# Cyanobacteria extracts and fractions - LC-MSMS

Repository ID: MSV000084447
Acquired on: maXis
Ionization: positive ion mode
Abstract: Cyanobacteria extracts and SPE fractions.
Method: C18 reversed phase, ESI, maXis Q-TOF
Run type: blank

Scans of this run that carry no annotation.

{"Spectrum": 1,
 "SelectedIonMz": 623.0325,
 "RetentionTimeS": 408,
 "ms2": [[623.0311, 100], [540.0041, 94], [477.9849, 37], [558.0150, 30], [475.9903, 24], [393.9632, 22], [455.9832, 18], [331.9437, 13], [415.9674, 12], [541.0079, 12], [413.9713, 11], [351.9495, 9], [289.9305, 6], [457.9792, 5], [287.9353, 5], [290.9145, 5], [269.9229, 5], [559.0184, 4], [373.9569, 4], [329.9474, 4], [478.9847, 4], [274.9176, 4]]}

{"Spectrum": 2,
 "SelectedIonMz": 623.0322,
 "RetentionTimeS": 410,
 "ms2": [[623.0315, 100], [540.0037, 86], [558.0160, 34], [477.9846, 32], [475.9888, 20], [393.9637, 20], [455.9824, 19], [415.9660, 15], [413.9705, 13], [541.0059, 11], [331.9448, 10], [351.9507, 8], [289.9304, 6], [559.0162, 5], [269.9247, 5], [333.9378, 4], [457.9796, 4], [395.9597, 4], [291.9277, 4], [353.9484, 4], [373.9543, 4]]}

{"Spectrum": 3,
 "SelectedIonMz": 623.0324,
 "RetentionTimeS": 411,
 "ms2": [[623.0317, 100], [540.0045, 81], [477.9851, 32], [558.0153, 26], [393.9636, 20], [475.9916, 17], [455.9827, 15], [413.9709, 13], [415.9651, 11], [541.0067, 10], [331.9437, 9], [351.9513, 7], [289.9304, 6], [457.9786, 5], [478.9848, 5], [395.9595, 5], [269.9224, 4], [373.9583, 4]]}

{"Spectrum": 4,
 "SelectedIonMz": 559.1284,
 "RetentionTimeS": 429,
 "ms2": [[559.1289, 100], [158.9421, 2], [128.9306, 2], [138.0093, 2], [216.9202, 2], [184.8653, 1], [301.0588, 1]]}

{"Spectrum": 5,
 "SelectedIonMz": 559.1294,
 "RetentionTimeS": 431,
 "ms2": [[559.1292, 100], [226.9328, 1], [357.0580, 1], [286.9966, 1], [227.0321, 1]]}

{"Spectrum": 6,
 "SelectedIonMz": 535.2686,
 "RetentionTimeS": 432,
 "ms2": [[535.2675, 100], [355.0605, 61], [284.9968, 40], [299.0486, 27], [225.0258, 25], [223.0464, 21], [207.0148, 17], [507.2733, 14], [281.0381, 13], [200.9325, 13], [371.0888, 11], [264.2541, 8], [356.0624, 8], [285.9969, 8], [435.2515, 8], [262.9113, 8], [266.9830, 6], [506.2300, 6], [194.9156, 6], [373.0679, 6], [301.0447, 5], [533.3342, 5]]}

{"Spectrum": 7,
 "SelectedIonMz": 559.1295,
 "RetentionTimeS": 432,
 "ms2": [[559.1290, 100], [184.8716, 5], [158.9438, 3], [242.8307, 3], [342.7629, 2], [200.9332, 2], [160.9988, 2], [128.9285, 2]]}

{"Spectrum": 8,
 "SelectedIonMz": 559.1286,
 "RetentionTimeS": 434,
 "ms2": [[559.1274, 100], [184.8707, 7], [158.9457, 5], [216.9101, 4], [200.9281, 3]]}

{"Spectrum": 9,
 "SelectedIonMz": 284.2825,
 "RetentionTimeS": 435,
 "ms2": [[284.2834, 100], [240.2578, 18], [102.0642, 9], [74.0289, 8], [130.0961, 6], [228.9890, 5], [95.0560, 5], [164.9111, 5]]}

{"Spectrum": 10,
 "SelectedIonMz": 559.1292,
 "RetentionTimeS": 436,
 "ms2": [[559.1293, 100], [226.9373, 10], [158.9412, 10], [80.9169, 6], [220.9200, 5], [288.9099, 5], [128.9269, 4], [184.8717, 4], [236.9110, 4]]}

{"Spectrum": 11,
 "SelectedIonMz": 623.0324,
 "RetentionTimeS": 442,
 "ms2": [[623.0309, 100], [540.0031, 74], [477.9849, 31], [558.0137, 26], [475.9890, 17], [393.9633, 16], [455.9813, 14], [415.9657, 13], [413.9699, 11], [331.9437, 10], [541.0051, 9], [289.9306, 7], [351.9501, 7], [457.9781, 5], [353.9471, 5], [269.9239, 4], [373.9550, 4], [311.9345, 4]]}

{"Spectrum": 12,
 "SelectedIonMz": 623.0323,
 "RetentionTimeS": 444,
 "ms2": [[623.0323, 100], [540.0039, 90], [477.9850, 38], [558.0142, 29], [475.9892, 22], [393.9632, 20], [413.9690, 18], [455.9821, 18], [415.9666, 15], [541.0062, 13], [331.9437, 12], [351.9490, 10], [457.9796, 7], [289.9313, 6], [333.9420, 5], [287.9350, 5], [353.9472, 4], [269.9228, 4]]}

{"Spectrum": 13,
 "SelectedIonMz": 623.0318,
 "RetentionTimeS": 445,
 "ms2": [[623.0319, 100], [540.0038, 90], [477.9854, 32], [558.0150, 31], [393.9628, 21], [475.9891, 18], [455.9810, 16], [415.9656, 13], [331.9443, 12], [413.9703, 12], [541.0070, 10], [351.9503, 7], [289.9316, 6], [353.9477, 5], [373.9562, 5], [457.9779, 5], [269.9224, 4], [290.9150, 4]]}

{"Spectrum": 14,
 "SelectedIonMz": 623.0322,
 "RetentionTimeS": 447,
 "ms2": [[623.0317, 100], [540.0045, 85], [477.9862, 32], [558.0154, 29], [475.9899, 20], [393.9624, 20], [455.9838, 17], [415.9669, 13], [331.9426, 11], [413.9693, 11], [541.0084, 11], [351.9524, 7], [457.9776, 7], [289.9319, 6], [290.9152, 5], [478.9828, 4], [287.9349, 4], [333.9391, 4]]}

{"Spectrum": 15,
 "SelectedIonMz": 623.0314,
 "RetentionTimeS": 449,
 "ms2": [[623.0319, 100], [540.0035, 78], [477.9854, 29], [558.0158, 23], [475.9888, 18], [393.9628, 18], [455.9817, 15], [413.9696, 12], [415.9654, 10], [331.9447, 10], [541.0046, 9], [351.9492, 7], [289.9328, 6], [457.9784, 4], [333.9381, 4], [559.0163, 4], [287.9337, 3], [478.9811, 3]]}

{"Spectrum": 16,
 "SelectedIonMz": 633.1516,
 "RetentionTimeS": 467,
 "ms2": [[633.1513, 100], [184.8687, 18], [346.7786, 5], [185.8739, 5], [90.9481, 4], [357.0690, 4], [186.8762, 4], [373.2055, 4], [353.2509, 3], [179.9973, 3], [361.0082, 3]]}

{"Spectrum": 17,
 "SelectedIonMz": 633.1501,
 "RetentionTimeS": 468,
 "ms2": [[633.1501, 100], [284.8022, 2], [184.8684, 1], [294.8549, 1], [284.9994, 1], [356.0679, 1], [285.9938, 1], [301.0471, 1], [90.9466, 1], [357.0581, 1], [225.0458, 1], [224.0453, 1], [300.0542, 1], [406.7318, 1], [358.0623, 1], [464.7139, 1], [252.8658, 1], [286.9984, 1]]}

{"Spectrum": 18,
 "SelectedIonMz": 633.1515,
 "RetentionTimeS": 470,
 "ms2": [[633.1497, 100], [184.8696, 5], [242.8333, 2], [132.9609, 2], [346.7729, 1], [158.9473, 1], [294.8593, 1], [615.4605, 1], [80.9179, 1]]}

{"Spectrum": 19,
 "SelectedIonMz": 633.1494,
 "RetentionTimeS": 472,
 "ms2": [[633.1478, 100], [184.8693, 8], [242.8346, 5], [362.8437, 5], [158.9430, 4], [227.8638, 4]]}

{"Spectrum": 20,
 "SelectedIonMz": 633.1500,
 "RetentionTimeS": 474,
 "ms2": [[633.1517, 100], [226.9394, 13], [362.8443, 9], [184.8719, 8], [140.0473, 7], [284.8005, 7], [162.8843, 6], [294.8501, 5], [319.1169, 5], [158.9413, 5], [344.0496, 5]]}

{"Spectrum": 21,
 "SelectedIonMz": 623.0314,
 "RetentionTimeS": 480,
 "ms2": [[623.0319, 100], [540.0038, 83], [477.9852, 35], [558.0146, 27], [475.9918, 17], [455.9830, 17], [393.9628, 15], [541.0042, 12], [415.9671, 9], [413.9699, 9], [331.9431, 9], [351.9514, 6], [289.9312, 5], [457.9771, 5], [353.9455, 5], [290.9159, 4]]}

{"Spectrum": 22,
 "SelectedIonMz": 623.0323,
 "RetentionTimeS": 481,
 "ms2": [[623.0322, 100], [540.0035, 74], [477.9852, 25], [558.0151, 24], [393.9637, 16], [475.9911, 15], [455.9829, 14], [413.9700, 11], [415.9655, 11], [541.0074, 8], [331.9447, 7], [351.9510, 5], [289.9301, 4], [478.9817, 4]]}

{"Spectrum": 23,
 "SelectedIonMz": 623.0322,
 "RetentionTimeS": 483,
 "ms2": [[623.0320, 100], [540.0034, 87], [477.9855, 33], [558.0140, 26], [455.9819, 19], [475.9895, 19], [393.9629, 17], [413.9693, 13], [331.9440, 11], [541.0079, 11], [415.9655, 10], [351.9506, 8], [457.9757, 5], [289.9304, 5], [353.9436, 4], [333.9404, 4], [395.9571, 4], [269.9226, 4]]}

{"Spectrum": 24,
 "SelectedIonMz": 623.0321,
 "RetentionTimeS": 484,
 "ms2": [[623.0318, 100], [540.0038, 91], [477.9860, 33], [558.0163, 28], [393.9633, 21], [475.9880, 20], [455.9818, 18], [541.0054, 12], [413.9703, 12], [415.9653, 11], [331.9439, 10], [289.9299, 8], [351.9500, 8], [457.9767, 6], [353.9443, 5], [329.9478, 5], [269.9228, 4], [373.9561, 4]]}

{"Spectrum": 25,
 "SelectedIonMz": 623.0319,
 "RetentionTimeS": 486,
 "ms2": [[623.0319, 100], [540.0036, 79], [477.9846, 32], [558.0148, 27], [475.9886, 18], [393.9622, 17], [455.9833, 16], [415.9662, 11], [413.9714, 10], [541.0090, 9], [331.9429, 9], [351.9501, 7], [457.9781, 6], [289.9303, 5], [287.9348, 4], [478.9828, 4], [395.9602, 4]]}

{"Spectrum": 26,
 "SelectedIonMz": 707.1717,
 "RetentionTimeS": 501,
 "ms2": [[707.1715, 100], [284.7995, 7], [184.8677, 6], [346.7757, 2], [226.9336, 2], [282.8032, 2], [185.8736, 2], [223.0490, 2], [225.0349, 2], [336.9200, 2], [355.0593, 2], [360.0233, 1], [216.9062, 1], [705.4729, 1], [340.1854, 1]]}

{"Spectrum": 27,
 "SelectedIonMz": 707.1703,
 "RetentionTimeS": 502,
 "ms2": [[707.1698, 100], [184.8698, 2], [356.0647, 2], [284.7977, 2], [355.0531, 2], [200.9338, 2], [223.0451, 1], [357.0649, 1], [285.0011, 1], [73.0152, 1], [346.7798, 1], [282.0381, 1], [358.0593, 1], [447.7140, 1], [361.0122, 1], [372.0941, 1], [359.0263, 1], [446.7145, 1], [360.0651, 1], [299.0598, 1], [300.0564, 1], [301.0473, 1]]}

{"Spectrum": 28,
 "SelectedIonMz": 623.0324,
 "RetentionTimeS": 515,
 "ms2": [[623.0322, 100], [540.0037, 84], [477.9855, 35], [558.0153, 29], [393.9629, 18], [475.9904, 18], [455.9826, 16], [413.9700, 12], [415.9663, 11], [541.0046, 10], [331.9430, 8], [289.9312, 6], [351.9494, 6], [457.9790, 5], [291.9290, 4], [353.9477, 4]]}

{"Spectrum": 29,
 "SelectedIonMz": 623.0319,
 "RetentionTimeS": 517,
 "ms2": [[623.0316, 100], [540.0031, 83], [477.9861, 36], [558.0161, 30], [393.9621, 21], [475.9901, 20], [455.9835, 17], [413.9682, 14], [415.9666, 13], [541.0056, 13], [331.9432, 11], [351.9509, 9], [457.9778, 7], [289.9310, 5], [290.9135, 4], [269.9239, 4], [353.9462, 4], [287.9355, 4]]}

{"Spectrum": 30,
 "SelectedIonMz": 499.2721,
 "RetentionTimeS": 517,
 "ms2": [[499.2722, 100], [184.8699, 13], [284.8009, 8], [158.9422, 6], [252.8565, 4], [162.8848, 3], [90.9482, 3], [285.8011, 3], [497.2508, 2], [497.3690, 2], [302.8143, 2], [346.7744, 2], [299.1059, 2], [140.0439, 2]]}
